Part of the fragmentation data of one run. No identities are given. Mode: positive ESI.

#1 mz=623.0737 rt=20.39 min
**Abundant (25-100%)** 558.0190,540.0028,477.9872
**Less abundant (5-25%)** 541.0115,476.0038,457.9828,455.9971,415.9647,413.9773,393.9667,353.9599,351.9636,331.9536,226.9510

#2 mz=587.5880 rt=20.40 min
**Abundant (25-100%)** 585.3952,584.4384,584.3976,337.1033,309.1747,274.9696,274.1335,259.0118,251.0307,226.9506,222.9411,206.8936,161.1130,140.0648

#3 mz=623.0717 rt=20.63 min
**Abundant (25-100%)** 558.0169,540.0056,477.9887,393.9724
**Less abundant (5-25%)** 541.0091,475.9951,457.9844,455.9868,415.9727,413.9768,351.9611,331.9531,290.9270,289.9424

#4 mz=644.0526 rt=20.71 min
**Abundant (25-100%)** 566.8587,559.3154,554.3915,547.2258,530.3331,486.8565,484.8615,458.2037,398.8571,369.0407,311.1614,295.3286,213.0027,209.1293

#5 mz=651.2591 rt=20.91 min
**Abundant (25-100%)** 337.1000
**Less abundant (5-25%)** 641.0253,622.0559,602.0205,592.7766,589.7825,545.2312,538.2609,503.7860,493.7526,472.7948,421.0226,393.0849,338.1115

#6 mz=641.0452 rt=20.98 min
**Abundant (25-100%)** 622.0361,603.0236,602.0237,601.9542,591.0112,564.7126,524.7756,517.9922,505.2132,493.9642,476.9246,457.7301,337.1053,270.9002

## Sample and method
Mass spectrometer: maXis
Study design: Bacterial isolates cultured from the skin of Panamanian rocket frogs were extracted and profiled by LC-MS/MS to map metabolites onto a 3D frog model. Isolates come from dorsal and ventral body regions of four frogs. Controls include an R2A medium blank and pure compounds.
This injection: run type: medium control; medium: R2A broth
Dataset: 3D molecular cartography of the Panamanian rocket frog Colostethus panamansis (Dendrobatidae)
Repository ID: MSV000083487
